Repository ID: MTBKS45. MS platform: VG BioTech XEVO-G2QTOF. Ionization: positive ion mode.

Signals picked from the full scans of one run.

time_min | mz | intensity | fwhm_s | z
1.47 | 310.091 | 7.0e2 | 1 | 1
1.48 | 150.058 | 7.1e2 | 5 | -
1.52 | 251.070 | 9.2e2 | 4 | -
1.52 | 310.089 | 2.1e3 | 4 | -
1.52 | 233.059 | 1.7e3 | 4 | -
1.52 | 308.091 | 2.7e4 | 4 | -
1.53 | 162.022 | 1.3e3 | 4 | -
1.53 | 179.048 | 3.6e3 | 4 | -
1.54 | 309.094 | 4.2e3 | 4 | -
1.63 | 158.961 | 9.5e2 | 12 | -
1.69 | 141.959 | 8.3e2 | 5 | -
1.72 | 360.096 | 1.1e3 | 3 | 1
1.72 | 132.047 | 8.6e2 | 3 | -
1.72 | 396.052 | 1.2e3 | 3 | -
1.73 | 438.055 | 7.1e2 | 2 | -
1.73 | 196.046 | 1.7e4 | 3 | 1
1.73 | 358.098 | 1.1e4 | 3 | 1
1.73 | 795.144 | 1.6e3 | 2 | 1
1.73 | 128.052 | 9.9e2 | 2 | -
1.73 | 130.032 | 7.1e2 | 2 | -
1.74 | 146.063 | 1.6e3 | 2 | 1
1.74 | 325.079 | 6.7e2 | 1 | -
1.74 | 411.010 | 9.9e2 | 2 | -
1.75 | 130.049 | 8.0e2 | 4 | -
1.76 | 332.133 | 2.9e3 | 3 | 1
1.80 | 183.084 | 7.8e2 | 2 | -
1.80 | 165.055 | 3.0e3 | 3 | 1
1.81 | 136.076 | 1.5e3 | 3 | 1
1.81 | 182.081 | 6.4e3 | 3 | -
1.82 | 127.039 | 8.3e2 | 3 | -
1.82 | 241.155 | 7.4e2 | 8 | -
1.83 | 163.061 | 6.7e2 | 3 | -
1.83 | 470.107 | 1.3e3 | 2 | 1
1.83 | 145.050 | 1.3e3 | 3 | -
1.86 | 121.064 | 1.7e3 | 2 | 1
1.89 | 133.107 | 6.6e2 | 1 | -
1.90 | 132.101 | 9.4e3 | 3 | 1
1.93 | 210.061 | 1.5e3 | 2 | 1
1.93 | 372.113 | 1.2e3 | 3 | -
1.96 | 132.102 | 1.2e4 | 3 | -
1.97 | 133.105 | 1.2e3 | 3 | -
2.02 | 342.140 | 7.1e2 | 2 | -
2.02 | 180.088 | 2.1e3 | 2 | -
2.05 | 254.161 | 1.0e3 | 3 | -
2.08 | 124.039 | 1.3e3 | 2 | -
2.09 | 306.101 | 3.9e3 | 3 | 1
2.12 | 538.127 | 9.1e2 | 3 | -
2.12 | 146.059 | 7.5e2 | 2 | -
2.17 | 286.140 | 1.3e3 | 3 | -
2.20 | 226.071 | 4.5e3 | 3 | 1
2.20 | 180.065 | 1.2e3 | 2 | -
2.21 | 209.045 | 1.4e3 | 3 | -
2.21 | 164.070 | 1.1e3 | 2 | -
2.21 | 210.076 | 3.4e3 | 2 | 1
2.22 | 192.065 | 7.8e2 | 1 | -
2.24 | 146.063 | 2.1e3 | 3 | -
2.25 | 210.080 | 8.9e2 | 1 | -
2.27 | 138.055 | 1.4e3 | 2 | -
2.34 | 454.171 | 8.3e2 | 2 | -
2.35 | 166.086 | 2.2e4 | 3 | 1
2.35 | 149.059 | 8.8e2 | 2 | 1
2.35 | 120.080 | 1.3e4 | 2 | 1
2.35 | 485.212 | 1.7e3 | 3 | -
2.35 | 131.049 | 9.0e2 | 3 | -
2.38 | 240.050 | 5.4e3 | 3 | 1
2.39 | 485.217 | 7.3e2 | 1 | -
2.39 | 384.114 | 8.9e2 | 3 | 1
2.39 | 320.133 | 6.8e2 | 5 | -
2.41 | 158.081 | 3.1e3 | 5 | -
2.43 | 358.084 | 1.2e3 | 1 | -
2.43 | 365.191 | 1.1e3 | 4 | 1
2.43 | 358.090 | 1.6e3 | 7 | 1
2.45 | 127.039 | 1.1e3 | 3 | 1
2.45 | 333.058 | 1.3e3 | 3 | -
2.45 | 231.050 | 1.3e3 | 2 | 1
2.46 | 312.129 | 1.0e3 | 2 | -
2.46 | 225.076 | 9.8e2 | 2 | -
2.48 | 220.117 | 2.8e3 | 2 | -
2.50 | 206.044 | 1.1e3 | 3 | -
2.54 | 225.076 | 1.0e3 | 2 | -
2.55 | 192.142 | 1.4e3 | 3 | -
2.58 | 207.064 | 7.7e2 | 1 | 1
2.59 | 392.101 | 1.1e3 | 2 | -
2.60 | 188.110 | 9.6e2 | 2 | -
2.61 | 238.093 | 9.2e2 | 3 | -
2.63 | 130.065 | 6.9e2 | 2 | -
2.69 | 186.957 | 6.7e2 | 14 | -
2.75 | 158.962 | 1.9e3 | 15 | -
2.83 | 188.071 | 6.0e3 | 2 | -
2.84 | 205.098 | 2.5e3 | 3 | 1
2.84 | 189.074 | 1.0e3 | 2 | -
2.85 | 114.037 | 1.1e3 | 2 | -
2.86 | 324.094 | 2.6e3 | 3 | -
2.86 | 162.041 | 3.2e3 | 3 | -
2.86 | 342.104 | 5.0e3 | 3 | 1
2.86 | 132.048 | 2.5e3 | 3 | -
2.86 | 180.051 | 7.0e3 | 3 | 1
2.87 | 536.127 | 9.8e2 | 1 | -
2.87 | 395.014 | 9.5e2 | 3 | -
2.87 | 374.077 | 7.2e2 | 2 | -
